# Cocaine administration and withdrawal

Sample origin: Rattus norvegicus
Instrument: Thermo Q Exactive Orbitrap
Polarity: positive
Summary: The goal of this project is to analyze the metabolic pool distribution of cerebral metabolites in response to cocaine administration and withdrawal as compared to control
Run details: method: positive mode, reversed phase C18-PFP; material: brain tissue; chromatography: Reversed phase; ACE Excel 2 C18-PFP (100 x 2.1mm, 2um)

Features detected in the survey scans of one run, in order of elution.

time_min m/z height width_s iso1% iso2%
2.69 980.0 8.2e4 2 - -
2.69 261.9 4.3e4 2 - -
2.69 156.2 4.2e4 3 - -
2.69 313.0 3.6e4 5 - -
2.69 233.0 3.4e4 4 - -
2.69 343.8 3.3e4 3 - -
2.69 314.1 2.9e4 3 - -
2.69 858.6 2.9e4 2 - -
2.69 301.5 2.8e4 2 - -
2.69 722.2 2.7e4 4 - -
2.70 231.1 1.0e5 4 - -
2.70 350.8 9.7e4 3 35 -
2.70 931.3 7.0e4 3 42 23
2.70 849.1 3.6e4 2 58 -
2.70 386.0 3.2e4 2 - -
2.70 802.7 2.7e4 2 - -
2.71 939.1 5.8e4 4 - -
2.71 698.6 5.0e4 3 - -
2.71 369.8 4.8e4 3 - -
2.71 352.9 4.7e4 2 - -
2.71 288.3 4.2e4 3 - -
2.71 973.4 3.3e4 3 - -
2.71 795.3 3.3e4 2 - -
2.71 537.0 3.7e4 3 - -
2.71 887.8 3.5e4 4 50 -
2.71 929.9 2.9e4 3 - -
2.72 705.0 7.2e4 2 67 -
2.72 658.3 5.5e4 3 - -
2.72 466.2 3.5e4 3 - -
2.72 680.9 3.4e4 5 - -
2.72 856.0 3.3e4 7 - -
2.72 723.4 2.9e4 4 - -
2.72 701.5 2.9e4 2 - -
2.72 695.5 2.8e4 4 - -
2.72 950.2 2.8e4 4 - -
2.72 865.7 8.5e4 2 - -
2.72 527.0 6.2e4 3 - -
2.72 561.9 5.9e4 3 - -
2.72 667.2 4.7e4 4 - -
2.72 558.4 3.4e4 3 - -
2.72 728.3 3.2e4 2 - -
2.72 735.8 3.1e4 2 48 -
2.72 648.0 3.0e4 4 - -
2.73 438.1 1.1e5 3 - -
2.73 874.3 9.0e4 4 - -
2.73 554.9 6.9e4 3 - -
2.73 677.6 6.1e4 2 - -
2.73 697.0 6.0e4 2 44 -
2.73 662.3 5.7e4 2 - -
2.73 892.4 4.9e4 2 - -
2.73 577.4 4.4e4 4 57 -
2.73 564.2 3.9e4 3 - -
2.73 710.6 3.6e4 2 - -
2.73 530.4 3.5e4 4 - -
2.73 674.3 3.4e4 3 - -
2.73 716.2 3.2e4 8 - -
2.73 896.1 3.2e4 4 - -
2.73 748.3 3.0e4 2 - -
2.73 688.3 2.8e4 3 - -
2.73 669.0 2.7e4 3 - -
2.73 902.9 2.7e4 2 66 -
2.74 95.2 8.5e4 2 - -
2.74 672.9 8.4e4 2 - -
2.74 676.8 8.3e4 2 - -
2.74 536.3 6.9e4 1 - -
2.74 543.3 6.0e4 3 - -
2.74 502.4 5.8e4 2 - -
2.74 618.5 5.6e4 3 - -
2.74 457.4 4.9e4 2 40 -
2.74 718.1 4.6e4 3 - -
2.74 815.0 4.5e4 2 70 -
2.74 660.3 4.4e4 4 63 -
2.74 709.5 3.4e4 3 - -
2.74 823.8 3.3e4 6 - -
2.74 662.8 3.3e4 3 - -
2.74 907.6 3.1e4 4 44 -
2.74 721.4 3.0e4 4 - -
2.74 640.7 2.9e4 3 - -
2.74 646.3 2.7e4 3 - -
2.74 373.1 8.9e4 3 - -
2.74 840.7 5.7e4 4 49 -
2.74 660.6 5.7e4 2 - -
2.74 557.7 2.8e4 3 - -
2.74 866.4 2.8e4 6 - -
2.75 238.1 9.8e4 2 - -
2.75 240.2 3.9e4 3 - -
2.76 550.2 9.0e4 3 - -
2.76 824.3 6.6e4 3 42 21
2.76 800.4 5.4e4 3 - -
2.76 179.5 5.0e4 3 - -
2.76 205.0 4.6e4 8 - -
2.76 622.2 4.3e4 2 - -
2.76 791.3 3.6e4 5 - -
2.76 837.8 4.1e4 4 - -
2.76 790.3 3.9e4 2 - -
2.77 986.0 1.0e5 2 - -
2.77 178.1 9.6e4 2 23 -
2.77 161.1 7.6e4 3 - -
2.77 248.1 6.0e4 3 - -
2.77 551.0 5.8e4 4 - -
2.77 742.8 5.6e4 2 - -
2.77 800.9 4.1e4 4 - -
2.77 622.8 3.8e4 2 - -
2.77 772.1 3.2e4 4 - -
2.77 714.3 2.9e4 5 - -
2.77 682.9 2.7e4 4 - -
2.77 617.8 2.7e4 2 - -
2.78 525.7 9.6e4 2 - -
2.78 563.6 6.8e4 4 - -
2.78 816.7 5.9e4 2 - -
2.78 741.2 5.4e4 4 - -
2.78 683.6 5.0e4 8 - -
2.78 742.4 4.6e4 4 - -
2.78 148.2 4.2e4 16 - -
2.78 928.2 4.1e4 2 64 -
2.78 788.9 2.9e4 2 - -
2.78 531.5 2.8e4 2 - -
2.78 803.7 9.0e4 2 - -
2.78 493.5 6.8e4 3 - -
2.78 613.0 6.7e4 2 - -
2.78 753.0 4.1e4 4 - -
2.78 643.3 3.9e4 4 - -
2.78 454.2 3.8e4 2 - -
2.78 601.2 3.6e4 2 - -
2.78 629.0 3.5e4 3 - -
2.78 602.2 3.5e4 3 - -
2.78 831.7 3.2e4 2 - -
2.78 451.2 3.2e4 2 - -
2.78 733.1 2.8e4 4 - -
2.79 727.4 8.5e4 2 - -
2.79 665.0 6.2e4 3 - -
2.79 213.0 4.5e4 6 - -
2.79 657.4 4.2e4 2 - -
2.79 647.7 3.6e4 3 - -
2.79 440.4 3.5e4 2 - -
2.79 430.2 3.4e4 2 - -
2.79 843.5 2.7e4 2 - -
2.80 522.1 7.6e4 4 - -
2.80 869.1 6.6e4 2 - -
2.80 882.3 6.0e4 3 - -
2.80 545.7 5.5e4 4 - -
2.80 896.6 5.2e4 2 - -
2.80 524.3 5.0e4 3 - -
2.80 393.1 4.9e4 2 - -
2.80 340.3 4.9e4 2 - -
2.80 371.2 4.6e4 3 - -
2.80 554.0 3.6e4 3 - -
2.80 589.0 3.6e4 2 - -
2.80 229.0 3.4e4 3 - -
2.80 762.3 3.3e4 5 61 -
2.80 801.7 2.9e4 3 - -
2.80 872.4 2.8e4 2 - -
2.80 574.7 7.6e4 3 42 -
2.80 726.9 6.1e4 3 - -
2.80 648.3 5.4e4 3 - -
2.80 950.7 5.1e4 3 39 -
2.80 511.7 3.4e4 3 - -
2.80 462.2 3.3e4 5 - -
2.80 759.7 3.2e4 4 - -
2.80 830.7 3.2e4 4 - -
2.80 315.3 2.9e4 3 - -
2.80 704.2 2.7e4 3 - -
2.81 808.7 1.1e5 4 25 17
2.81 768.4 1.0e5 3 34 -
2.81 605.3 8.9e4 2 - -
2.81 614.8 8.3e4 2 - -
2.81 698.2 5.8e4 4 - -
2.81 206.2 4.6e4 3 - -
2.81 610.2 4.6e4 2 - -
2.81 761.1 4.2e4 8 72 -
2.81 697.4 3.8e4 4 - -
2.81 486.3 3.7e4 4 - -
2.81 223.1 3.7e4 8 - -
2.81 792.1 3.5e4 4 - -
2.81 685.2 3.5e4 8 - -
2.81 512.6 3.2e4 8 49 -
2.81 861.7 3.0e4 6 - -
2.81 885.5 2.8e4 5 - -
2.81 711.2 2.8e4 7 - -
2.82 556.5 9.1e4 2 - -
2.82 532.5 8.0e4 2 26 -
2.82 538.4 7.7e4 4 - -
2.82 207.0 5.7e4 2 - -
2.82 809.2 4.8e4 5 - -
2.82 745.3 3.3e4 4 - -
2.82 877.5 3.1e4 4 - -
2.82 767.5 2.7e4 2 - -
2.82 573.6 6.7e4 3 - -
2.82 568.8 5.3e4 4 - -
2.82 333.1 5.0e4 2 - -
2.82 339.3 4.8e4 3 - -
2.82 950.2 4.7e4 3 - -
2.82 271.2 4.7e4 2 - -
2.82 846.0 3.5e4 3 - -
2.82 898.2 3.3e4 5 - -
2.82 334.2 2.9e4 4 - -
2.83 595.1 6.8e4 4 - -
2.83 573.9 5.0e4 4 - -
2.83 478.9 3.4e4 3 - -
2.83 774.9 3.3e4 3 - -
2.83 754.1 3.2e4 4 - -
2.83 447.2 2.7e4 4 - -
2.84 861.1 8.8e4 2 - -
2.84 475.9 7.2e4 2 41 -
2.84 751.6 6.6e4 2 - -
2.84 868.2 6.1e4 5 - -
2.84 717.2 5.9e4 4 - -
2.84 508.0 5.7e4 3 - -
2.84 399.2 5.6e4 2 35 -
2.84 594.8 5.2e4 5 - -
2.84 484.8 5.0e4 2 - -
2.84 807.0 3.7e4 2 - -
2.84 693.1 3.1e4 6 - -
2.84 957.6 2.8e4 4 - -
2.85 595.6 4.4e4 2 - -
2.85 890.4 4.2e4 2 - -
2.85 397.1 3.1e4 3 - -
2.85 588.6 3.0e4 3 - -
2.85 570.5 1.0e5 3 - -
2.85 676.2 7.1e4 3 49 -
2.85 728.5 6.9e4 3 - -
2.85 700.3 5.1e4 6 - -
2.85 594.2 5.0e4 5 - -
2.85 505.8 4.9e4 2 - -
2.85 829.6 4.8e4 4 - -
2.85 888.3 4.5e4 8 - -
2.85 823.2 4.3e4 4 - -
2.85 717.9 4.3e4 4 - -
2.85 605.5 3.9e4 2 - -
2.85 806.1 3.6e4 3 - -
2.85 438.0 3.6e4 3 - -
2.85 738.7 3.5e4 2 - -
2.85 634.0 3.3e4 3 - -
2.85 909.5 3.2e4 3 - -
2.85 611.4 3.0e4 4 - -
2.85 521.3 3.0e4 5 - -
2.85 997.1 2.9e4 3 - -
2.86 474.1 1.2e5 3 - -
2.86 547.4 8.0e4 2 28 -
2.86 571.0 7.9e4 3 - -
2.86 760.4 6.4e4 3 - -
2.86 445.1 5.8e4 3 33 -
2.86 456.8 4.9e4 3 - -
2.86 712.6 3.8e4 4 - -
2.86 559.2 3.3e4 3 - -
2.86 606.3 3.1e4 5 - -
2.86 128.2 3.1e4 7 - -
2.86 670.7 2.9e4 3 - -
2.86 636.7 2.8e4 6 - -
2.87 500.6 1.1e5 2 20 -
2.87 534.9 9.8e4 4 29 -
2.87 646.8 7.4e4 2 - -
2.87 678.8 6.1e4 3 - -
2.87 705.7 5.1e4 2 - -
2.87 314.2 4.9e4 2 - -
2.87 738.0 4.8e4 4 - -
2.87 794.5 4.7e4 2 - -
2.87 632.2 3.9e4 6 - -
2.87 692.2 3.8e4 2 - -
2.87 729.2 3.7e4 4 - -
2.87 650.1 3.7e4 3 - -
2.87 560.3 3.5e4 3 - -
2.87 598.5 3.4e4 3 - -
2.87 643.1 3.2e4 6 - -
2.87 853.4 3.0e4 11 81 -
2.87 833.5 2.8e4 3 - -
2.87 772.9 2.7e4 6 - -
2.87 670.0 9.6e4 2 - -
2.87 645.5 5.0e4 3 - -
2.87 836.9 4.9e4 3 76 -
2.87 859.9 4.2e4 3 - -
2.87 888.0 3.7e4 8 - -
2.87 721.3 3.5e4 2 - -
2.87 895.4 3.3e4 2 - -
2.87 701.0 3.1e4 3 - -
2.88 669.6 9.5e4 3 - -
2.88 373.2 8.4e4 4 - -
2.88 768.5 8.3e4 2 - -
2.88 529.2 7.1e4 4 - -
2.88 687.1 6.9e4 2 - -
2.88 713.2 5.8e4 2 - -
2.88 832.1 4.5e4 2 - -
2.88 509.2 4.2e4 7 - -
2.88 936.7 3.7e4 6 - -
2.88 985.2 3.6e4 3 - -
2.88 919.4 3.6e4 4 - -
2.88 731.3 3.6e4 2 - -
2.88 657.9 3.5e4 3 - -
2.88 617.4 3.4e4 5 - -
2.88 824.3 3.3e4 5 - -
2.88 633.1 3.3e4 6 - -
2.89 592.9 1.0e5 3 - -
2.89 992.6 5.5e4 4 - -
2.89 469.2 4.4e4 2 - -
2.89 843.5 3.8e4 5 30 -
2.89 828.9 3.1e4 5 - -
2.89 375.2 1.2e5 3 29 -
2.89 810.5 9.9e4 3 - -
2.89 820.4 9.6e4 4 - -
2.89 662.6 5.8e4 4 - -
2.89 822.6 4.3e4 6 - -
2.89 980.3 3.7e4 5 - -
2.89 858.8 3.6e4 5 - -
2.89 497.1 3.1e4 2 - -
2.89 992.1 2.8e4 3 - -
2.90 486.6 1.0e5 2 - -
2.90 855.6 1.0e5 4 - -
2.90 817.6 9.2e4 6 - -
2.90 756.2 9.0e4 4 - -
2.90 490.7 8.5e4 2 32 -
2.90 488.1 7.1e4 3 - -
2.90 952.5 6.2e4 3 - -
2.90 413.7 6.0e4 2 29 -
2.90 300.2 6.0e4 2 - -
2.90 938.7 5.6e4 4 - -
2.90 540.6 5.3e4 3 - -
2.90 936.0 4.8e4 6 - -
2.90 277.1 4.4e4 2 - -
2.90 971.3 4.0e4 3 - -
2.90 82.9 3.7e4 16 - -
2.90 823.8 3.6e4 3 77 -
2.90 950.7 3.5e4 4 - -
2.90 411.4 3.1e4 3 - -
2.90 411.9 2.9e4 2 - -
2.90 828.1 2.9e4 3 - -
2.90 687.5 2.9e4 5 - -
2.91 727.1 8.4e4 4 46 -
2.91 855.3 8.2e4 4 61 27
2.91 893.9 7.4e4 3 70 -
2.91 688.0 5.3e4 2 - -
2.91 454.1 5.3e4 2 - -
2.91 736.2 5.1e4 4 - -
2.91 937.7 5.0e4 4 - -
2.91 986.3 3.2e4 10 - -
2.91 372.3 2.9e4 5 - -
2.91 304.0 2.8e4 4 - -
2.91 749.8 1.1e5 2 - -
2.91 439.8 1.1e5 2 - -
2.91 440.9 1.0e5 2 - -
2.91 866.5 9.6e4 2 - -
2.91 513.9 9.2e4 3 - -
2.91 821.3 8.2e4 4 - -
2.91 441.9 7.8e4 2 - -
2.91 705.1 6.9e4 5 - -
2.91 864.4 6.5e4 2 - -
2.91 656.4 5.5e4 3 50 -
2.91 918.7 5.5e4 5 - -
2.91 654.3 5.3e4 5 - -
2.91 984.4 5.1e4 4 - -
2.91 891.9 5.1e4 5 - -
2.91 861.8 4.1e4 6 - -
2.91 997.7 4.1e4 3 - -
2.91 540.9 3.9e4 6 - -
2.91 823.3 3.9e4 4 - -
2.91 968.7 3.8e4 2 - -
2.91 999.5 3.8e4 6 - -
2.91 965.2 3.5e4 3 - -
2.91 461.8 2.9e4 4 - -
2.91 695.2 2.7e4 3 - -
2.91 786.9 2.7e4 2 - -
2.92 195.3 1.0e5 2 - -
2.92 974.0 9.2e4 3 - -
2.92 566.8 7.8e4 3 - -
2.92 690.0 7.4e4 3 55 -
2.92 706.2 5.9e4 5 - -
2.92 567.5 5.4e4 1 - -
2.92 862.6 5.3e4 4 - -
2.92 842.3 5.0e4 2 - -
2.92 653.4 4.7e4 4 - -
2.92 214.0 4.5e4 2 - -
2.92 707.5 4.5e4 4 - -
2.92 941.9 4.4e4 3 - -
2.92 892.5 4.3e4 8 - -
2.92 213.0 4.1e4 4 - -
2.92 922.1 4.1e4 5 - -
2.92 933.0 3.8e4 4 - -
2.92 957.7 3.8e4 3 - -
2.92 779.1 3.8e4 2 - -
2.92 561.2 3.7e4 4 - -
2.92 898.8 3.7e4 6 - -
2.92 889.6 3.4e4 4 - -
2.92 864.7 3.4e4 6 - -
2.92 869.3 3.4e4 9 - -
2.92 809.8 3.2e4 2 - -
2.92 773.5 3.0e4 2 - -
2.92 996.8 3.0e4 3 - -
2.92 782.9 2.9e4 6 - -
2.93 752.8 1.1e5 3 - -
2.93 739.7 7.5e4 3 - -
2.93 142.2 7.3e4 2 - -
2.93 882.8 6.1e4 4 - -
2.93 863.2 5.8e4 2 - -
2.93 747.7 5.7e4 3 - -
2.93 610.3 5.1e4 2 - -
2.93 874.6 4.9e4 2 - -
2.93 994.6 4.8e4 4 - -
2.93 635.3 4.7e4 7 - -
2.93 737.2 3.9e4 5 - -
2.93 880.4 3.8e4 4 - -
2.93 731.2 3.7e4 3 - -
